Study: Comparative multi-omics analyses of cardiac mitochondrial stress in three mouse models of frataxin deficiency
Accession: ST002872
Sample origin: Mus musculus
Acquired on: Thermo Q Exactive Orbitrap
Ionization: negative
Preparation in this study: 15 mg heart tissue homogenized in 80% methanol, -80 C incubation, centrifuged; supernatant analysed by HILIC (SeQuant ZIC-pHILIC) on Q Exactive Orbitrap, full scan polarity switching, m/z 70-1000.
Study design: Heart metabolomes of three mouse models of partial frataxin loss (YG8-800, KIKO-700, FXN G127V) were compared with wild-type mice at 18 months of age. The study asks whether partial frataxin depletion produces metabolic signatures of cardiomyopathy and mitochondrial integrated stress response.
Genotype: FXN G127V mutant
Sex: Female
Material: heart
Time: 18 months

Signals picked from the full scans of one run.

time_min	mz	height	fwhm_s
7.20	177.047	2.1e4	45
7.20	847.196	1.9e4	6
7.20	466.155	1.5e4	7
7.20	318.029	1.4e4	9
7.20	218.999	1.4e4	48
7.20	135.056	1.3e4	15
7.22	325.032	5.5e4	20
7.22	163.025	4.4e4	157
7.22	508.166	3.6e4	10
7.22	96.987	2.1e4	148
7.22	219.101	2.0e4	10
7.22	389.291	1.5e4	24
7.22	266.089	1.3e4	15
7.22	130.060	1.2e4	20
7.24	425.063	1.2e5	19
7.24	392.120	9.4e4	11
7.24	352.051	6.6e4	19
7.24	409.085	6.0e4	17
7.24	146.082	3.6e4	15
7.24	803.234	2.6e4	9
7.24	825.215	2.2e4	10
7.24	143.054	1.7e4	156
7.24	715.125	1.7e4	10
7.26	125.900	2.0e4	23
7.26	106.981	1.6e4	15
7.26	326.124	1.6e4	9
7.26	232.046	1.5e4	47
7.29	410.130	8.1e4	14
7.29	302.065	7.1e4	9
7.29	376.093	2.8e4	14
7.29	639.139	2.7e4	16
7.29	409.146	1.9e4	7
7.29	145.041	1.8e4	24
7.29	327.029	1.8e4	17
7.29	108.997	1.7e4	24
7.29	615.094	1.4e4	6
7.31	514.215	3.5e4	9
7.31	304.062	2.1e4	9
7.31	200.056	1.8e4	42
7.31	617.144	1.7e4	11
7.31	183.066	1.4e4	10
7.33	351.035	4.8e4	9
7.33	221.025	3.5e4	112
7.33	246.135	2.8e4	10
7.33	206.046	1.6e4	28
7.35	431.079	5.1e4	20
7.35	202.145	1.8e4	8
7.35	401.018	1.5e4	9
7.35	131.084	1.4e4	9
7.35	263.016	1.3e4	11
7.37	191.079	7.4e4	15
7.37	258.968	1.4e4	17
7.37	193.062	1.3e4	12
7.39	212.090	4.1e4	14
7.39	147.066	3.7e4	17
7.39	130.092	2.9e4	13
7.39	488.163	2.8e4	11
7.39	234.034	2.4e4	46
7.39	388.159	2.1e4	6
7.39	217.014	1.7e4	95
7.39	119.025	1.3e4	9
7.39	149.045	1.2e4	10
7.41	167.932	1.1e5	19
7.41	272.099	3.5e4	11
7.41	130.083	1.9e4	9
7.41	132.091	1.9e4	11
7.41	177.088	1.8e4	10
7.41	175.025	1.7e4	42
7.41	173.118	1.5e4	40
7.41	159.041	1.4e4	10
7.41	190.895	1.3e4	9
7.43	84.951	8.7e4	19
7.43	149.988	5.6e4	44
7.43	276.978	4.4e4	18
7.43	169.929	3.7e4	18
7.43	131.057	2.0e4	15
7.43	188.897	1.7e4	13
7.43	128.031	1.7e4	32
7.43	234.135	1.5e4	6
7.43	166.062	1.5e4	18
7.43	183.041	1.4e4	36
7.43	88.012	1.3e4	32
7.43	186.041	1.3e4	8
7.43	188.046	1.3e4	8
7.43	229.000	1.2e4	6
7.45	109.000	3.5e4	53
7.45	141.011	2.2e4	149
7.45	216.992	1.4e4	41
7.45	151.008	1.4e4	13
7.48	256.971	4.0e4	17
7.48	292.140	2.6e4	21
7.48	138.003	1.7e4	26
7.48	83.014	1.7e4	48
7.48	199.097	1.3e4	21
7.50	256.996	3.5e4	36
7.50	187.010	3.3e4	103
7.50	216.088	2.5e4	41
7.50	177.048	2.2e4	35
7.50	119.039	2.0e4	9
7.50	191.046	1.5e4	6
7.50	140.913	1.4e4	5
7.50	193.050	1.2e4	9
7.52	179.014	2.1e4	56
7.52	181.072	2.0e4	17
7.52	127.034	1.4e4	16
7.52	164.957	1.4e4	10
7.54	374.992	6.6e4	37
7.54	149.989	5.3e4	85
7.54	300.009	2.2e4	38
7.54	246.981	1.6e4	42
7.56	381.009	7.2e4	42
7.56	365.031	5.7e4	42
7.56	441.018	5.0e4	33
7.56	215.082	4.4e4	14
7.56	523.020	2.3e4	21
7.56	343.037	2.0e4	17
7.56	447.034	2.0e4	17
7.56	197.045	1.8e4	38
7.58	359.015	8.5e4	35
7.58	132.982	4.6e4	36
7.58	274.962	3.9e4	38
7.58	456.995	3.5e4	40
7.60	141.023	2.0e4	42
7.63	463.012	2.8e4	35
7.65	109.001	3.3e4	58
7.65	141.012	2.0e4	21
7.65	94.981	1.5e4	19
7.65	200.056	1.5e4	21
7.65	442.020	1.4e4	17
7.65	170.082	1.3e4	24
7.65	166.994	1.2e4	24
7.65	108.020	1.2e4	12
7.67	203.030	2.7e4	80
7.67	103.067	2.2e4	14
7.67	144.992	1.7e4	33
7.67	152.072	1.2e4	14
7.69	103.043	5.0e4	17
7.69	219.977	4.6e4	41
7.69	152.046	3.9e4	158
7.69	360.017	1.9e4	28
7.69	258.984	1.9e4	33
7.69	170.833	1.9e4	33
7.69	187.072	1.8e4	15
7.69	119.039	1.8e4	6
7.69	217.014	1.8e4	9
7.69	538.998	1.7e4	16
7.69	141.067	1.3e4	21
7.69	160.999	1.3e4	12
7.69	103.004	1.3e4	12
7.69	250.145	1.2e4	18
7.69	340.987	1.2e4	13
7.69	108.974	1.2e4	10
7.69	154.993	1.2e4	9
7.69	140.072	1.2e4	13
7.71	185.043	1.0e5	14
7.71	245.052	3.5e4	14
7.71	292.031	3.2e4	41
7.71	226.057	3.0e4	15
7.71	305.023	2.5e4	35
7.71	285.026	2.2e4	33
7.71	125.900	2.1e4	28
7.71	283.078	1.9e4	13
7.71	267.109	1.8e4	5
7.71	280.052	1.5e4	8
7.73	190.036	1.1e5	50
7.73	196.029	8.5e4	12
7.73	285.086	4.4e4	15
7.73	178.978	2.5e4	62
7.73	194.082	2.0e4	15
7.73	343.033	1.7e4	8
7.73	137.940	1.7e4	23
7.73	192.088	1.6e4	10
7.73	135.056	1.3e4	22
7.73	389.291	1.3e4	18
7.76	258.075	1.1e5	15
7.76	261.029	5.9e4	14
7.76	278.055	4.2e4	15
7.76	233.021	2.5e4	15
7.76	361.072	2.3e4	10
7.76	127.076	1.6e4	75
7.76	244.985	1.5e4	27
7.76	361.012	1.3e4	27
7.76	443.075	1.3e4	10
7.78	285.094	1.2e5	14
7.78	228.000	9.0e4	22
7.78	302.099	8.4e4	15
7.78	255.019	6.2e4	40
7.78	260.072	4.2e4	14
7.78	103.045	2.5e4	15
7.78	100.012	2.0e4	22
7.78	119.039	1.6e4	8
7.80	306.033	5.5e4	12
7.80	229.997	3.3e4	21
7.80	218.999	1.7e4	31
7.80	263.015	1.6e4	13
7.80	137.967	1.6e4	32
7.80	256.059	1.5e4	8
7.80	312.112	1.5e4	9
7.80	345.094	1.4e4	9
7.82	230.047	6.0e4	15
